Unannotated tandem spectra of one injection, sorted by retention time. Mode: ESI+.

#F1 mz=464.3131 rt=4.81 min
[194.9297, 6]
[239.2359, 7]
[246.8462, 7]
[292.2978, 38]
[293.3021, 13]
[294.0335, 7]
[310.3149, 15]
[311.3158, 23]
[316.8877, 7]
[336.8892, 7]
[419.2573, 6]
[429.6643, 9]
[437.6607, 6]
[464.3156, 100]

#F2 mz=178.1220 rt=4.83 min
[119.0451, 5]
[155.9391, 4]
[178.1230, 100]

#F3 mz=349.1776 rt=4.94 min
[98.0697, 11]
[125.0302, 9]
[131.0031, 7]
[131.8640, 8]
[132.0180, 12]
[134.0033, 11]
[154.0946, 9]
[219.1022, 11]
[224.0625, 9]
[281.0675, 10]
[290.9879, 7]
[293.0779, 10]
[333.2819, 9]
[349.1764, 100]

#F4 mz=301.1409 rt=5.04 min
[154.9697, 7]
[174.9004, 8]
[205.8565, 8]
[222.8750, 7]
[230.9467, 10]
[236.0378, 8]
[245.0749, 9]
[254.8956, 9]
[255.9993, 10]
[267.9562, 8]
[271.0884, 8]
[297.0692, 8]
[299.1878, 11]
[301.1415, 100]

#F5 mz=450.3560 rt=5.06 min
[85.0237, 10]
[149.1060, 9]
[158.9063, 9]
[173.0812, 19]
[238.9500, 10]
[243.1470, 10]
[285.9703, 11]
[296.9941, 10]
[312.8267, 12]
[380.9352, 11]
[407.2184, 10]
[412.1781, 10]
[421.1969, 12]
[450.3538, 100]

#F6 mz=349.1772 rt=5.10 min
[80.9480, 6]
[129.0700, 11]
[136.0578, 4]
[137.0471, 7]
[176.9774, 5]
[208.8984, 5]
[217.0015, 8]
[227.1997, 5]
[239.0116, 6]
[268.8861, 5]
[285.1497, 8]
[297.0707, 6]
[347.0348, 6]
[349.1774, 100]

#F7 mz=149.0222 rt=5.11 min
[121.0314, 11]
[126.9726, 10]
[130.0871, 8]
[140.9514, 6]
[144.9832, 5]
[146.8826, 4]
[149.0206, 100]

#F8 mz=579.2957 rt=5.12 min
[98.9847, 7]
[154.9973, 7]
[177.1217, 7]
[217.1068, 7]
[272.8501, 7]
[301.1403, 100]
[332.6880, 7]
[405.8235, 7]
[422.7399, 9]
[437.3238, 14]
[443.8870, 10]
[529.5730, 11]
[536.5682, 7]
[576.2883, 9]

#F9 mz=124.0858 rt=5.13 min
[123.0550, 100]
[123.0819, 6]
[123.9653, 13]
[124.0390, 27]
[124.0868, 32]

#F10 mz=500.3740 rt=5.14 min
[99.9851, 9]
[117.0689, 10]
[142.0316, 11]
[184.0746, 11]
[189.0158, 9]
[226.9391, 10]
[281.1540, 10]
[331.0780, 11]
[339.0103, 16]
[399.0843, 11]
[401.2440, 12]
[456.1247, 9]
[458.8235, 18]
[500.3695, 100]

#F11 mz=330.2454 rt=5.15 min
[83.0816, 11]
[98.1036, 15]
[135.9677, 12]
[184.0734, 11]
[209.0964, 20]
[211.1540, 10]
[219.0515, 11]
[226.2541, 29]
[243.9253, 14]
[280.8808, 12]
[284.2391, 14]
[290.1617, 16]
[305.1585, 14]
[330.2449, 100]

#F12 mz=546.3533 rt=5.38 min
[133.0842, 30]
[146.9810, 21]
[250.0412, 19]
[291.2413, 27]
[341.3030, 39]
[435.2965, 21]
[443.2498, 31]
[461.2639, 27]
[462.2650, 49]
[487.2725, 100]
[488.2650, 19]
[529.3805, 48]
[539.4766, 21]
[546.3562, 98]

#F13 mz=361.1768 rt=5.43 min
[118.9158, 10]
[137.1334, 11]
[145.0643, 9]
[157.0941, 13]
[248.1202, 11]
[285.8121, 9]
[302.1376, 11]
[316.9892, 11]
[320.1366, 11]
[327.0326, 13]
[332.1153, 9]
[338.6621, 12]
[359.2643, 14]
[361.1763, 100]

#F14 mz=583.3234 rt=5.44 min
[98.9841, 33]
[155.0113, 36]
[177.0184, 14]
[250.2567, 18]
[267.2655, 21]
[291.3332, 13]
[294.8984, 14]
[317.0644, 21]
[341.3040, 100]
[342.3088, 17]
[355.2246, 18]
[421.2755, 14]
[482.8699, 14]
[583.3256, 41]

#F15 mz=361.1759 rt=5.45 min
[83.0869, 11]
[101.0749, 11]
[206.0830, 11]
[212.8679, 12]
[242.0194, 12]
[277.2143, 14]
[320.8778, 21]
[324.8160, 18]
[329.1510, 65]
[334.9624, 12]
[338.6699, 17]
[344.2530, 15]
[359.2913, 12]
[361.1753, 100]

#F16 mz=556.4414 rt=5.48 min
[142.0249, 8]
[177.1098, 11]
[193.0398, 7]
[233.0734, 8]
[253.8913, 7]
[269.9380, 6]
[282.1651, 7]
[283.1761, 11]
[371.2335, 21]
[429.8816, 8]
[539.3969, 19]
[539.8494, 7]
[553.2829, 8]
[556.4434, 100]

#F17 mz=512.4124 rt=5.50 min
[89.0605, 56]
[133.0842, 27]
[177.1148, 15]
[201.0484, 13]
[237.1389, 14]
[271.9277, 14]
[322.8820, 18]
[327.2011, 100]
[328.2001, 17]
[378.8540, 14]
[449.1646, 14]
[496.3871, 14]
[509.3521, 21]
[510.3960, 16]

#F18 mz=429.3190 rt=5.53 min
[120.0876, 5]
[181.0304, 5]
[185.0085, 4]
[237.0520, 4]
[304.9818, 4]
[331.2113, 5]
[335.0460, 4]
[381.3152, 5]
[392.1790, 8]
[403.8039, 5]
[413.2918, 4]
[426.9321, 5]
[427.3609, 11]
[429.3181, 100]

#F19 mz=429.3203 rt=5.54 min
[85.0299, 6]
[219.2709, 4]
[223.9608, 4]
[253.0343, 4]
[260.2639, 4]
[267.2052, 5]
[280.8929, 5]
[363.2033, 4]
[364.1670, 4]
[385.6973, 4]
[405.8295, 5]
[406.8258, 4]
[427.3607, 15]
[429.3150, 100]

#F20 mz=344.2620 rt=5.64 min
[76.0232, 9]
[80.9493, 13]
[95.0859, 10]
[156.0659, 8]
[162.9049, 11]
[175.0500, 9]
[187.1494, 9]
[227.0650, 8]
[240.2751, 14]
[264.8659, 9]
[298.2533, 18]
[342.2430, 9]
[342.2980, 13]
[344.2618, 100]

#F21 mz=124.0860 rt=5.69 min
[116.9698, 13]
[124.0864, 100]

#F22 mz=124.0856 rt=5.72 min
[108.9610, 10]
[115.9604, 15]
[124.0871, 100]

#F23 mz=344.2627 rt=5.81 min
[81.0701, 12]
[160.0459, 8]
[172.9561, 8]
[213.8570, 8]
[236.8546, 9]
[240.2355, 7]
[241.2623, 8]
[256.2180, 7]
[281.1073, 7]
[298.3134, 7]
[300.2430, 8]
[342.2621, 8]
[342.2913, 12]
[344.2599, 100]

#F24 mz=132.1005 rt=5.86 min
[86.0973, 100]
[111.0190, 10]
[113.9591, 9]
[121.9568, 4]
[122.0149, 12]
[122.9577, 6]
[132.1002, 15]

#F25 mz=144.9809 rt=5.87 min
[84.9580, 9]
[117.9567, 15]
[117.9788, 13]
[120.9815, 16]
[121.9652, 100]
[122.9759, 6]
[131.9541, 9]
[144.9820, 22]

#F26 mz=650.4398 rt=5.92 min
[167.1239, 4]
[168.1104, 5]
[184.0721, 100]
[320.8404, 3]
[353.8034, 4]
[389.1776, 3]
[412.2098, 4]
[436.6654, 5]
[484.2775, 4]
[568.9253, 5]
[629.5835, 4]
[634.7480, 4]
[647.5674, 5]
[650.4443, 68]

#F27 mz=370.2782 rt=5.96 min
[129.0756, 13]
[132.9779, 14]
[152.0540, 13]
[240.0924, 12]
[256.1131, 12]
[266.1766, 12]
[266.2739, 17]
[269.2629, 17]
[278.1419, 16]
[308.2525, 12]
[310.1203, 16]
[311.0766, 12]
[368.3569, 12]
[370.2750, 100]

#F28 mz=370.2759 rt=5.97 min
[93.0680, 8]
[125.0258, 5]
[159.0706, 8]
[168.9850, 10]
[195.0644, 9]
[212.8533, 7]
[215.9338, 5]
[220.8993, 6]
[266.2776, 19]
[307.2444, 7]
[324.2727, 6]
[341.2935, 6]
[353.2499, 9]
[370.2784, 100]

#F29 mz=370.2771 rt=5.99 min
[86.9736, 11]
[87.0313, 10]
[134.0319, 11]
[143.0791, 10]
[151.1507, 13]
[266.2834, 19]
[296.8772, 8]
[307.3498, 10]
[317.6549, 10]
[324.2870, 15]
[325.7826, 8]
[326.8930, 11]
[331.0662, 11]
[370.2764, 100]

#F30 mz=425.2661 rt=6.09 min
[131.0009, 5]
[203.1230, 6]
[211.0144, 7]
[254.7907, 7]
[269.2086, 7]
[294.9924, 5]
[333.8339, 7]
[346.0503, 7]
[352.3055, 7]
[359.3964, 5]
[378.0220, 9]
[408.7652, 6]
[423.2615, 6]
[425.2644, 100]

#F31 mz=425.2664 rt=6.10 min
[131.0698, 10]
[135.0003, 9]
[165.1280, 12]
[179.1049, 9]
[192.9078, 12]
[220.9363, 11]
[262.2223, 9]
[288.9279, 10]
[311.2126, 9]
[336.1756, 9]
[369.3130, 10]
[377.9112, 11]
[407.2754, 11]
[425.2672, 100]

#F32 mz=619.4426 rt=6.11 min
[166.0830, 3]
[219.9377, 2]
[250.9122, 3]
[264.2777, 3]
[288.7687, 2]
[412.8214, 3]
[413.9795, 3]
[414.7484, 3]
[477.1692, 3]
[586.1080, 3]
[588.7082, 2]
[616.5135, 3]
[617.1795, 2]
[619.4411, 100]

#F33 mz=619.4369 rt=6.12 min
[100.1179, 3]
[147.0738, 3]
[205.9717, 3]
[267.9648, 3]
[302.9940, 4]
[331.9567, 4]
[388.2126, 3]
[445.8961, 3]
[455.0417, 4]
[520.8308, 3]
[537.1812, 3]
[540.0099, 3]
[616.5014, 7]
[619.4390, 100]

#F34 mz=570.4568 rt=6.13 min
[89.0590, 36]
[90.0642, 16]
[117.9539, 9]
[133.0916, 12]
[239.1482, 10]
[244.1316, 10]
[276.8600, 9]
[315.8280, 10]
[339.9426, 9]
[371.2305, 53]
[372.2305, 14]
[373.2287, 9]
[384.7699, 9]
[570.4534, 100]

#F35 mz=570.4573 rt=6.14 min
[89.0575, 17]
[133.0865, 25]
[133.9743, 13]
[177.1047, 13]
[184.0649, 7]
[371.2293, 38]
[408.1895, 7]
[419.2148, 7]
[435.6861, 9]
[446.1014, 7]
[540.0267, 8]
[553.4322, 14]
[554.4301, 8]
[570.4545, 100]

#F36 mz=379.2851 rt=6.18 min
[79.0535, 11]
[85.1000, 15]
[107.0858, 14]
[122.1021, 22]
[135.1194, 18]
[137.1317, 11]
[143.0830, 18]
[171.1194, 16]
[206.1635, 16]
[237.1450, 12]
[269.2270, 12]
[287.2390, 19]
[308.8995, 15]
[379.2855, 100]

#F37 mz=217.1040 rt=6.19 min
[79.0515, 10]
[92.9065, 13]
[115.9634, 7]
[133.9304, 9]
[140.8797, 4]
[156.9585, 8]
[163.9583, 7]
[166.0081, 12]
[176.9574, 4]
[210.9819, 6]
[217.1070, 100]

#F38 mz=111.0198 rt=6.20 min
[87.0040, 43]
[88.0045, 54]
[90.9493, 14]
[96.0086, 100]
[97.0087, 56]
[99.0087, 24]
[106.0146, 73]
[109.0172, 66]

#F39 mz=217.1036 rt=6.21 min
[140.9814, 7]
[151.9367, 8]
[169.9439, 5]
[171.0891, 12]
[174.9570, 15]
[176.9752, 4]
[178.9679, 10]
[179.0594, 10]
[183.1110, 6]
[192.1165, 7]
[192.9942, 6]
[197.1184, 8]
[217.1036, 100]

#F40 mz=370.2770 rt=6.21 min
[76.0196, 11]
[93.0694, 11]
[113.0381, 10]
[172.0068, 13]
[177.0881, 7]
[194.9953, 10]
[197.2082, 8]
[266.2759, 8]
[295.2834, 10]
[307.2468, 9]
[330.1947, 12]
[341.0023, 13]
[346.8171, 9]
[370.2763, 100]

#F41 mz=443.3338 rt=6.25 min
[87.0427, 9]
[115.0361, 11]
[181.0301, 10]
[186.9873, 8]
[244.0543, 8]
[334.8084, 9]
[347.1851, 11]
[394.1795, 12]
[416.8365, 12]
[419.8042, 7]
[423.3064, 7]
[428.1621, 7]
[441.4533, 12]
[443.3352, 100]

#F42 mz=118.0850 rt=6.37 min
[76.9332, 11]
[104.9352, 10]
[116.0232, 15]
[118.0856, 100]

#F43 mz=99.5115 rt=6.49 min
[78.9977, 30]
[87.0068, 83]
[96.0081, 65]
[97.0096, 100]
[98.0052, 27]

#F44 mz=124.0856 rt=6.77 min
[116.9710, 8]
[124.0860, 100]

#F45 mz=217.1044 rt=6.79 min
[149.0551, 12]
[173.9499, 14]
[192.9661, 5]
[194.9596, 9]
[200.1299, 13]
[217.1018, 100]

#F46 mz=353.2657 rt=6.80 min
[136.0537, 6]
[174.9013, 5]
[204.0297, 5]
[231.1104, 5]
[257.0523, 7]
[263.2222, 5]
[269.2838, 6]
[296.1528, 6]
[311.8365, 6]
[320.7921, 4]
[331.2995, 11]
[349.3032, 7]
[351.2500, 17]
[353.2654, 100]

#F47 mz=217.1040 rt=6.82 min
[117.0685, 8]
[128.9194, 4]
[133.9262, 11]
[150.9652, 11]
[151.9420, 10]
[155.0799, 7]
[181.1032, 12]
[189.0586, 6]
[194.9549, 7]
[197.1248, 9]
[203.9171, 7]
[209.0067, 11]
[210.9881, 9]
[217.1041, 100]

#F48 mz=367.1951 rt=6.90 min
[169.0948, 12]
[175.7855, 8]
[185.9388, 6]
[186.1318, 10]
[202.8942, 10]
[206.0942, 15]
[215.0537, 11]
[279.8473, 10]
[286.8779, 11]
[293.2212, 12]
[347.7023, 15]
[349.7518, 12]
[365.1085, 8]
[367.1917, 100]

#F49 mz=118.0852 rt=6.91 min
[100.1145, 6]
[118.0865, 100]

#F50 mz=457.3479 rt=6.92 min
[81.0718, 3]
[126.0286, 3]
[156.9953, 2]
[215.0427, 2]
[239.1444, 2]
[242.9747, 4]
[244.1389, 3]
[347.7401, 3]
[386.2074, 2]
[393.2115, 2]
[419.2491, 3]
[437.2455, 2]
[454.6952, 3]
[457.3487, 100]

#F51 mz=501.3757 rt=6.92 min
[89.0575, 12]
[145.0960, 14]
[152.0346, 11]
[168.0328, 20]
[247.0758, 12]
[263.1760, 14]
[318.1080, 19]
[361.9037, 17]
[375.8120, 14]
[410.7849, 15]
[426.8585, 12]
[459.8106, 15]
[498.0203, 14]
[501.3763, 100]

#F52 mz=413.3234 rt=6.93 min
[111.0434, 4]
[113.0507, 4]
[148.0956, 4]
[161.1306, 4]
[175.0904, 5]
[207.0281, 4]
[212.9654, 3]
[216.1134, 4]
[248.2417, 4]
[277.8741, 3]
[330.7973, 4]
[347.6828, 4]
[384.2741, 5]
[413.3225, 100]

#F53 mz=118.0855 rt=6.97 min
[76.9282, 9]
[94.9460, 9]
[118.0828, 100]

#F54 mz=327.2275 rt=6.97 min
[82.9863, 11]
[113.0590, 7]
[115.9556, 6]
[189.1625, 6]
[202.8668, 9]
[203.0718, 8]
[230.8727, 7]
[232.8673, 14]
[308.1553, 6]
[319.8788, 8]
[324.9894, 7]
[325.0863, 8]
[325.2764, 12]
[327.2300, 100]

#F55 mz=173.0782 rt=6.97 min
[92.9017, 5]
[130.9330, 4]
[132.9604, 14]
[135.0773, 7]
[149.9622, 15]
[150.9678, 7]
[155.9685, 20]
[156.0534, 7]
[169.9520, 7]
[173.0779, 100]

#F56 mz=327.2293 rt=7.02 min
[122.0948, 7]
[193.0514, 4]
[194.0767, 8]
[211.0312, 4]
[242.0230, 5]
[245.8522, 4]
[251.9046, 5]
[284.2846, 4]
[304.9037, 5]
[310.1878, 5]
[311.2359, 6]
[323.0605, 5]
[325.2650, 8]
[327.2301, 100]

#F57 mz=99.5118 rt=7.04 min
[78.9968, 83]
[87.0029, 83]
[88.0027, 100]
[97.0084, 63]

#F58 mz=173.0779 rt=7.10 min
[100.0441, 18]
[109.9708, 8]
[127.0523, 13]
[132.9632, 7]
[133.9309, 7]
[135.9259, 12]
[148.9745, 6]
[151.9551, 7]
[156.0628, 13]
[173.0774, 100]

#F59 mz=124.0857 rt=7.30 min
[99.9448, 10]
[115.9386, 9]
[115.9638, 19]
[116.9747, 7]
[124.0883, 100]

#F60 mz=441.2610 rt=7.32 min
[95.0233, 9]
[184.0712, 9]
[184.8858, 11]
[202.1637, 9]
[227.0510, 9]
[228.9819, 8]
[311.0411, 14]
[330.9140, 10]
[339.8231, 9]
[341.7596, 9]
[344.8749, 9]
[353.8338, 10]
[384.0213, 13]
[441.2651, 100]

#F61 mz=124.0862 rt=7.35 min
[115.9631, 32]
[124.0853, 100]

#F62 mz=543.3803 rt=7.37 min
[114.0372, 11]
[149.0732, 26]
[294.2782, 11]
[336.2968, 15]
[337.2995, 9]
[413.3162, 100]
[414.3282, 20]
[428.8888, 7]
[449.7896, 6]
[471.7494, 8]
[484.6644, 6]
[525.3696, 25]
[526.3878, 26]
[543.3876, 7]

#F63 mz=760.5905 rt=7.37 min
[121.1028, 3]
[124.9986, 5]
[133.0944, 3]
[184.0715, 100]
[203.0500, 3]
[246.2190, 4]
[411.2828, 3]
[508.8226, 4]
[567.4285, 2]
[577.5110, 9]
[578.5305, 4]
[629.3281, 3]
[633.1112, 3]
[760.5876, 44]

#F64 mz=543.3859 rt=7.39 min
[119.0846, 15]
[149.0728, 35]
[159.0589, 7]
[254.2019, 7]
[265.2601, 6]
[336.2874, 18]
[412.6745, 6]
[413.3192, 100]
[414.3239, 16]
[440.7279, 6]
[525.3664, 36]
[526.3772, 15]
[531.2825, 9]
[543.3787, 13]

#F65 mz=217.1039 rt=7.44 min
[135.9252, 9]
[171.9467, 9]
[174.9510, 8]
[176.1092, 8]
[210.9806, 10]
[217.1036, 100]

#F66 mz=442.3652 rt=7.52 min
[91.0579, 11]
[124.0396, 9]
[159.1133, 8]
[174.9008, 11]
[184.0742, 11]
[255.2161, 12]
[291.0706, 8]
[336.7895, 10]
[347.1436, 9]
[386.3893, 13]
[387.0077, 8]
[399.3359, 14]
[416.2750, 10]
[442.3688, 100]

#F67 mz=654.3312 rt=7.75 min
[154.0261, 6]
[274.0901, 6]
[337.0241, 33]
[349.1941, 8]
[372.1928, 9]
[393.0820, 24]
[502.3394, 6]
[525.1865, 9]
[526.1680, 6]
[581.2480, 58]
[582.2509, 13]
[637.3071, 100]
[638.3096, 52]
[639.3174, 7]

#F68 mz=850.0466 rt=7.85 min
[167.0340, 12]
[230.9596, 10]
[264.2749, 11]
[266.9323, 10]
[277.0048, 9]
[306.9941, 8]
[523.8690, 8]
[623.6822, 9]
[652.5153, 8]
[675.9839, 8]
[807.9993, 100]
[809.0075, 17]
[846.6883, 9]
[850.0440, 27]

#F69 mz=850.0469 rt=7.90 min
[164.9257, 11]
[184.0750, 10]
[186.0773, 11]
[248.9093, 13]
[352.2162, 11]
[418.7526, 11]
[426.2338, 11]
[500.3186, 10]
[655.5501, 10]
[675.9784, 23]
[808.0024, 100]
[808.9814, 12]
[846.5676, 11]
[847.6732, 12]

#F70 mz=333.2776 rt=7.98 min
[95.0870, 8]
[111.1197, 7]
[121.0824, 7]
[121.0977, 12]
[151.1458, 7]
[162.1382, 9]
[163.1452, 10]
[189.1238, 11]
[191.1802, 11]
[205.1972, 11]
[231.0917, 9]
[235.1657, 9]
[331.1745, 10]
[333.2816, 100]

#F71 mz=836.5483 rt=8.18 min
[184.0742, 18]
[341.3157, 11]
[409.7040, 9]
[560.7689, 9]
[581.7073, 9]
[651.5313, 100]
[652.5383, 85]
[653.4305, 8]
[653.5325, 12]
[654.5579, 11]
[655.5802, 12]
[728.7742, 9]
[834.5125, 9]
[836.5521, 61]

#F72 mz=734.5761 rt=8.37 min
[125.0010, 6]
[184.0729, 100]
[185.0728, 7]
[264.2693, 6]
[274.0970, 8]
[292.1031, 4]
[313.2762, 4]
[387.0598, 4]
[548.5195, 4]
[573.4926, 4]
[584.4794, 4]
[732.5032, 5]
[732.5515, 16]
[734.5731, 50]

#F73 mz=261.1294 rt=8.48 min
[134.9933, 12]
[176.0161, 17]
[179.0447, 24]
[180.8772, 12]
[184.8889, 16]
[212.9263, 22]
[215.8795, 16]
[221.9602, 17]
[236.8666, 14]
[241.1390, 16]
[242.9786, 9]
[245.1017, 17]
[261.1324, 100]

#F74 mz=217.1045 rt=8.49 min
[83.0515, 9]
[133.9320, 10]
[151.9443, 8]
[160.0984, 7]
[174.9550, 9]
[175.9669, 16]
[176.9496, 6]
[181.9777, 6]
[190.1232, 6]
[190.9952, 9]
[207.0867, 12]
[217.1035, 100]

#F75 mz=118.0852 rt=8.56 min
[94.9437, 8]
[118.0845, 100]

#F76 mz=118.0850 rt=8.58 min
[76.9315, 6]
[94.9430, 5]
[98.0128, 7]
[118.0857, 100]

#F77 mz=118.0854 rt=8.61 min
[94.9414, 5]
[118.0853, 100]

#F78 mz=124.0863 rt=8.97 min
[115.9617, 12]
[122.0267, 7]
[124.0886, 100]

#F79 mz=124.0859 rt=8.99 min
[116.9721, 10]
[124.0862, 100]

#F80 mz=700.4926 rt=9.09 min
[124.9980, 7]
[146.9787, 5]
[184.0718, 100]
[185.0728, 13]
[206.9656, 4]
[250.1237, 5]
[273.1233, 4]
[335.8229, 4]
[496.0505, 4]
[570.8619, 4]
[589.1039, 4]
[698.2439, 5]
[698.5576, 4]
[700.4970, 77]

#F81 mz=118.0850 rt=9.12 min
[116.9751, 11]
[117.9610, 12]
[117.9810, 7]
[118.0158, 10]
[118.0846, 100]
[118.1203, 7]

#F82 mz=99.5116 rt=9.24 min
[90.5085, 37]
[97.0076, 100]
[97.5099, 29]
[97.7509, 12]
[99.5126, 71]

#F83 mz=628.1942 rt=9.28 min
[223.0618, 51]
[225.0385, 36]
[281.0510, 28]
[285.0080, 39]
[286.0227, 21]
[297.0896, 18]
[299.0623, 50]
[300.0619, 15]
[355.0662, 50]
[356.0652, 22]
[359.0280, 13]
[371.1018, 100]
[373.0859, 19]
[445.1198, 24]

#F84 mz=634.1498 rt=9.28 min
[87.0450, 9]
[124.9373, 7]
[225.0136, 13]
[225.0510, 7]
[288.0078, 8]
[288.9977, 9]
[301.0622, 8]
[371.0942, 7]
[373.0913, 9]
[434.2804, 7]
[544.6666, 9]
[564.7858, 9]
[631.3925, 8]
[634.1480, 100]

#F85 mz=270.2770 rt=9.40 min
[134.9890, 15]
[207.9870, 11]
[270.2762, 100]

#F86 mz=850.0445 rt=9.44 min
[146.9820, 8]
[184.0729, 36]
[307.2908, 9]
[410.1726, 8]
[420.7843, 13]
[523.9047, 8]
[543.9493, 11]
[651.5333, 14]
[675.9746, 12]
[686.1568, 8]
[807.8447, 9]
[807.9979, 100]
[846.5520, 12]
[850.0499, 45]

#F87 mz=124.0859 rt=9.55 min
[83.0588, 2]
[124.0858, 100]

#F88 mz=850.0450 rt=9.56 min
[184.0709, 38]
[229.1582, 15]
[242.9589, 9]
[281.1378, 9]
[414.2725, 10]
[506.5039, 11]
[594.5370, 9]
[606.5542, 10]
[693.9989, 9]
[725.5333, 10]
[808.0020, 100]
[809.0151, 13]
[809.9976, 12]
[850.0556, 43]

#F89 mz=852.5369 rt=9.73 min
[133.0994, 19]
[155.0066, 17]
[184.0741, 31]
[339.2874, 46]
[649.5134, 66]
[651.5325, 37]
[667.5277, 96]
[669.5361, 20]
[675.9902, 22]
[807.9957, 84]
[809.0056, 38]
[850.0436, 70]
[850.5375, 17]
[852.5453, 100]

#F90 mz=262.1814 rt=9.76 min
[116.9679, 73]
[121.9674, 97]
[131.0814, 61]
[161.0968, 70]
[162.1264, 52]
[195.1071, 73]
[221.1736, 33]
[231.0270, 100]

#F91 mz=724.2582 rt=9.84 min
[101.0705, 53]
[124.9995, 8]
[184.0724, 100]
[279.1122, 10]
[333.0320, 11]
[359.0406, 11]
[667.1833, 19]
[668.2112, 10]
[670.1929, 10]
[683.2277, 94]
[684.2418, 34]
[685.2241, 31]
[686.2279, 18]
[724.2582, 21]

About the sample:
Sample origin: Mus musculus
Mass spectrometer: maXis
This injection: health: autism spectrum disorder model
Data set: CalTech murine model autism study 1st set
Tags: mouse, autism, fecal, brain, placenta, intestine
